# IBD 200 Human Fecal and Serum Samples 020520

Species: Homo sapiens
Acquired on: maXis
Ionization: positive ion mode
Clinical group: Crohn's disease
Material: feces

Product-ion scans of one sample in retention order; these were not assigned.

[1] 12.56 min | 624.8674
x = [90.976, 158.962, 181.082, 200.952, 216.924, 218.919, 226.951, 352.897, 413.978, 415.977, 455.988, 540.010, 622.028, 623.028];
intensity = [5, 5, 3, 4, 6, 3, 14, 3, 2, 2, 2, 10, 100, 19];

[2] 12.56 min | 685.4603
x = [123.040, 137.056, 158.963, 181.083, 193.082, 197.076, 200.955, 209.077, 216.922, 218.917, 225.070, 226.952, 237.110, 251.127, 253.110, 342.866, 354.893, 683.634];
intensity = [36, 40, 29, 28, 19, 19, 37, 20, 89, 26, 18, 100, 33, 32, 27, 39, 27, 71];

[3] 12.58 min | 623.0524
x = [80.947, 90.976, 158.964, 179.070, 195.102, 197.074, 200.952, 216.923, 226.951, 237.111, 393.969, 413.974, 415.970, 455.987, 475.996, 477.994, 540.006, 558.018];
intensity = [11, 26, 34, 13, 9, 24, 29, 47, 47, 14, 18, 16, 19, 29, 17, 29, 100, 49];

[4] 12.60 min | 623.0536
x = [90.976, 158.963, 181.080, 200.953, 216.922, 226.951, 237.113, 281.130, 282.974, 331.951, 352.899, 393.973, 455.991, 475.996, 477.992, 540.006, 541.002, 558.012];
intensity = [17, 55, 10, 22, 44, 88, 8, 8, 11, 15, 12, 14, 16, 16, 35, 100, 18, 42];

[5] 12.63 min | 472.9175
x = [64.977, 123.040, 135.002, 158.965, 178.090, 197.076, 200.952, 209.077, 223.093, 226.949, 252.128, 287.090, 339.137, 471.211, 471.296, 471.329];
intensity = [7, 8, 6, 8, 5, 9, 100, 7, 8, 6, 5, 6, 8, 7, 6, 10];

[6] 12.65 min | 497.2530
x = [83.060, 90.976, 123.041, 158.963, 159.966, 163.071, 179.069, 182.085, 195.099, 226.951, 237.110, 239.088, 263.126, 265.102, 293.139, 323.141, 494.250, 495.247];
intensity = [8, 100, 18, 99, 9, 9, 14, 9, 10, 82, 16, 8, 14, 9, 7, 7, 8, 10];

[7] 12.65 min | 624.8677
x = [90.976, 123.041, 158.962, 200.951, 216.921, 226.950, 393.974, 475.996, 477.986, 540.005, 558.014, 622.029, 623.030];
intensity = [4, 5, 6, 3, 7, 10, 3, 3, 5, 11, 3, 100, 15];

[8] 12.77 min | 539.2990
x = [123.042, 124.045, 158.964, 165.057, 200.951, 221.111, 237.110, 251.126, 256.263, 277.138, 282.278, 284.292, 293.135, 295.152, 311.299, 336.934, 479.275, 537.241];
intensity = [15, 9, 22, 7, 100, 9, 18, 11, 12, 8, 7, 11, 17, 14, 13, 8, 7, 18];

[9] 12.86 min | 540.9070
x = [177.088, 181.084, 200.951, 223.101, 226.950, 237.108, 253.110, 256.262, 268.946, 283.112, 309.167, 311.146, 336.924, 351.145, 409.185, 538.307, 539.235, 539.277];
intensity = [3, 5, 100, 3, 11, 10, 3, 5, 4, 4, 3, 4, 28, 4, 6, 3, 4, 14];

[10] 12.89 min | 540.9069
x = [90.976, 123.041, 137.058, 158.963, 195.098, 200.951, 205.047, 209.077, 221.111, 226.955, 235.128, 237.110, 256.266, 307.149, 311.297, 336.923, 538.256, 539.282];
intensity = [10, 12, 7, 14, 14, 100, 14, 8, 7, 7, 8, 13, 15, 8, 20, 9, 7, 8];

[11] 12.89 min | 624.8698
x = [90.976, 123.042, 158.964, 200.950, 216.922, 226.950, 352.901, 362.927, 475.992, 477.987, 540.005, 558.020, 622.029, 623.029];
intensity = [3, 3, 5, 5, 4, 15, 2, 2, 3, 3, 11, 4, 100, 18];

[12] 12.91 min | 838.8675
x = [123.044, 158.964, 200.949, 211.089, 216.924, 226.951, 294.938, 311.011, 323.145, 336.925, 362.926, 363.179, 363.931, 430.913, 472.911, 498.898, 566.884, 634.878];
intensity = [6, 14, 9, 7, 8, 100, 11, 5, 6, 6, 91, 5, 9, 74, 5, 24, 16, 7];

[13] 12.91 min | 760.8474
x = [62.982, 90.975, 123.042, 158.966, 200.953, 216.922, 226.950, 294.941, 298.968, 336.928, 352.904, 354.900, 362.925, 420.885, 422.882, 430.915, 488.872, 758.657];
intensity = [7, 7, 13, 9, 12, 18, 100, 8, 6, 7, 32, 8, 18, 18, 10, 14, 12, 6];

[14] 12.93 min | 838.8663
x = [132.983, 158.964, 179.066, 200.950, 226.951, 227.957, 237.107, 294.938, 336.923, 362.926, 367.175, 381.087, 430.913, 431.920, 472.905, 498.903, 566.888, 634.869];
intensity = [5, 6, 4, 5, 100, 10, 4, 12, 6, 56, 6, 4, 64, 4, 4, 17, 10, 8];

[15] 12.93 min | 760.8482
x = [90.975, 123.041, 158.965, 197.078, 200.950, 216.922, 218.921, 226.950, 235.094, 293.134, 298.982, 307.152, 352.895, 362.925, 420.883, 422.891, 430.915, 759.314];
intensity = [8, 15, 22, 9, 13, 41, 19, 100, 7, 6, 6, 6, 19, 17, 27, 6, 11, 6];

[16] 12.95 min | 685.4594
x = [90.978, 123.041, 137.055, 158.964, 193.120, 195.101, 200.949, 209.083, 216.923, 218.917, 222.088, 226.954, 243.939, 267.119, 295.153, 311.151, 352.893, 683.613];
intensity = [28, 31, 17, 44, 13, 15, 29, 16, 70, 15, 13, 100, 16, 15, 22, 14, 23, 32];

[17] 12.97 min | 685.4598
x = [90.976, 123.043, 137.058, 158.968, 162.997, 195.102, 197.080, 200.949, 209.078, 216.923, 218.919, 226.951, 243.942, 271.113, 329.152, 344.864, 410.856, 683.629];
intensity = [29, 28, 20, 19, 15, 22, 21, 30, 23, 100, 21, 64, 19, 15, 19, 16, 16, 39];

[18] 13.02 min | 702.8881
x = [90.976, 123.042, 158.965, 193.085, 200.952, 209.077, 226.951, 228.958, 232.911, 294.936, 362.928, 367.186, 430.911];
intensity = [6, 3, 17, 4, 9, 2, 100, 2, 3, 5, 19, 2, 6];

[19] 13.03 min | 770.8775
x = [90.979, 158.963, 195.097, 200.948, 209.077, 226.951, 227.949, 253.103, 265.108, 283.114, 294.939, 295.143, 336.931, 362.929, 430.911, 498.903, 566.881, 768.651];
intensity = [6, 15, 4, 5, 5, 100, 8, 6, 5, 4, 8, 4, 5, 26, 16, 7, 6, 5];

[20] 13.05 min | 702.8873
x = [90.976, 97.064, 132.982, 158.962, 191.030, 200.952, 216.921, 226.950, 227.954, 235.058, 294.937, 362.926, 363.932, 430.912, 699.671, 700.380, 700.576, 700.616];
intensity = [6, 3, 2, 18, 2, 7, 3, 100, 4, 3, 6, 24, 4, 11, 2, 3, 2, 3];

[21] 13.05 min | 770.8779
x = [90.977, 158.966, 174.994, 200.951, 216.929, 226.951, 227.950, 232.905, 294.940, 336.927, 353.160, 362.924, 374.969, 430.913, 431.920, 498.904, 566.884, 711.680];
intensity = [8, 15, 4, 9, 4, 100, 9, 3, 11, 4, 7, 31, 3, 33, 4, 7, 4, 4];

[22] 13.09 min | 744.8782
x = [83.060, 84.063, 90.976, 123.043, 181.085, 200.952, 205.047, 216.921, 226.951, 311.144, 336.926, 352.922, 362.923, 404.913, 446.907, 447.903, 472.895, 540.893];
intensity = [50, 6, 11, 4, 3, 100, 5, 12, 36, 4, 63, 4, 5, 17, 4, 3, 9, 6];

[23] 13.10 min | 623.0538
x = [123.043, 158.964, 200.951, 216.923, 226.952, 289.947, 331.955, 336.933, 352.907, 353.954, 391.975, 393.976, 415.976, 455.987, 475.989, 477.995, 540.007, 558.017];
intensity = [20, 28, 33, 62, 85, 12, 11, 9, 15, 12, 10, 11, 15, 14, 15, 35, 100, 25];

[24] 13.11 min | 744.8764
x = [83.059, 158.964, 200.951, 201.954, 216.926, 222.119, 226.951, 253.140, 281.144, 336.928, 337.932, 378.915, 402.830, 404.911, 430.911, 472.894, 540.891, 685.454];
intensity = [30, 6, 100, 5, 4, 3, 26, 3, 2, 38, 3, 3, 3, 16, 3, 4, 3, 3];

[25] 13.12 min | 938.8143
x = [90.976, 158.962, 200.951, 226.950, 294.939, 336.924, 362.927, 394.885, 404.918, 430.911, 472.899, 498.908, 530.860, 540.878, 566.880, 598.852, 634.872, 666.827];
intensity = [8, 17, 14, 100, 14, 13, 28, 11, 19, 44, 15, 10, 10, 13, 12, 12, 7, 7];

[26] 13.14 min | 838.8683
x = [64.978, 90.976, 158.963, 200.953, 226.951, 227.954, 294.938, 362.925, 363.924, 430.912, 431.918, 432.923, 498.903, 504.862, 566.891, 608.883, 634.874, 702.860];
intensity = [3, 4, 11, 7, 96, 4, 25, 76, 3, 100, 7, 3, 16, 2, 18, 3, 8, 3];

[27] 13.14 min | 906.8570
x = [90.976, 158.961, 200.951, 226.951, 294.939, 298.974, 336.926, 362.924, 404.913, 430.913, 431.910, 432.925, 498.901, 499.909, 566.889, 634.877, 702.856, 770.854];
intensity = [9, 13, 6, 90, 21, 5, 10, 92, 5, 100, 8, 4, 39, 8, 31, 11, 9, 12];

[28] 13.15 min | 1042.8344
x = [90.977, 158.964, 226.952, 242.926, 362.926, 430.914, 472.906, 498.901, 566.886, 567.896, 634.876, 702.863, 744.845, 770.849, 771.855, 772.857, 838.833, 906.826];
intensity = [11, 15, 100, 6, 88, 92, 11, 68, 89, 8, 51, 59, 7, 64, 6, 7, 21, 7];

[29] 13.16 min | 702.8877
x = [90.977, 158.963, 200.953, 226.951, 227.956, 294.938, 362.923, 430.913];
intensity = [5, 15, 3, 100, 3, 6, 20, 9];

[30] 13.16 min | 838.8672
x = [90.977, 158.964, 226.951, 227.952, 294.940, 336.930, 362.926, 363.931, 430.912, 431.913, 498.901, 566.888, 634.870, 702.868];
intensity = [5, 4, 100, 3, 14, 3, 73, 5, 86, 7, 16, 13, 4, 2];

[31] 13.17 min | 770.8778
x = [90.976, 158.962, 200.952, 226.951, 227.954, 294.936, 336.925, 362.927, 363.928, 430.914, 498.900, 566.882];
intensity = [6, 8, 4, 100, 5, 6, 2, 42, 4, 35, 5, 4];

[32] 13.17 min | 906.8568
x = [90.977, 158.963, 226.951, 227.953, 294.942, 336.924, 352.901, 362.926, 404.915, 430.911, 431.916, 498.901, 499.904, 540.889, 566.887, 634.876, 702.863, 770.851];
intensity = [4, 14, 100, 5, 12, 7, 4, 79, 4, 95, 7, 40, 4, 4, 38, 22, 15, 6];

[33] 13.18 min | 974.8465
x = [90.976, 158.963, 226.951, 294.941, 336.925, 362.927, 430.913, 431.917, 498.900, 566.890, 567.892, 634.873, 702.865, 703.860, 718.853, 770.855, 838.835, 912.801];
intensity = [4, 11, 77, 7, 6, 59, 100, 12, 44, 60, 5, 33, 27, 4, 4, 11, 8, 4];

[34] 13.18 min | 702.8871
x = [90.977, 158.963, 226.951, 227.955, 294.940, 362.924, 430.911];
intensity = [7, 18, 100, 4, 7, 14, 7];

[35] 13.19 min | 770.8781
x = [90.975, 158.963, 200.951, 226.951, 227.954, 294.938, 362.926, 363.926, 430.914, 431.913, 498.898, 566.886];
intensity = [5, 12, 2, 100, 4, 9, 45, 3, 33, 3, 5, 4];

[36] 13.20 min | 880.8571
x = [90.976, 123.043, 158.966, 200.951, 226.950, 253.110, 310.927, 336.927, 362.927, 378.917, 404.913, 430.914, 472.900, 473.919, 540.887, 608.870, 676.870, 744.862];
intensity = [7, 6, 15, 37, 42, 5, 4, 100, 8, 9, 92, 9, 77, 9, 35, 16, 12, 5];

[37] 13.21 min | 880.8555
x = [90.978, 158.963, 200.951, 226.951, 336.925, 337.932, 362.924, 404.912, 405.914, 430.920, 446.896, 472.904, 473.900, 474.902, 540.889, 608.873, 650.860, 676.876];
intensity = [7, 8, 42, 67, 100, 7, 9, 61, 6, 10, 12, 80, 17, 10, 65, 31, 9, 8];

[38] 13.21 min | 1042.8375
x = [158.964, 200.953, 226.951, 294.938, 362.927, 379.177, 430.912, 498.903, 566.889, 567.895, 608.883, 634.873, 635.880, 702.861, 703.864, 770.850, 838.830, 906.830];
intensity = [15, 8, 62, 6, 42, 7, 100, 61, 50, 7, 8, 43, 8, 59, 11, 34, 13, 9];

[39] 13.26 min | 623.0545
x = [90.975, 125.992, 200.949, 226.953, 280.892, 284.885, 331.950, 373.961, 393.965, 413.975, 415.968, 455.991, 475.995, 477.991, 478.970, 540.006, 541.013, 558.017];
intensity = [11, 8, 15, 11, 27, 8, 9, 13, 15, 21, 8, 10, 22, 30, 9, 100, 9, 36];

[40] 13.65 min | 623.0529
x = [331.952, 351.960, 393.969, 413.979, 415.973, 455.989, 457.981, 475.993, 477.990, 478.987, 540.006, 541.008, 558.018, 559.020];
intensity = [9, 8, 20, 13, 15, 18, 7, 17, 40, 6, 100, 13, 36, 5];

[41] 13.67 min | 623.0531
x = [289.943, 290.927, 331.955, 393.970, 413.976, 415.972, 455.987, 475.993, 477.989, 478.990, 540.006, 541.013, 558.018];
intensity = [5, 5, 9, 14, 14, 9, 17, 14, 37, 5, 100, 10, 32];
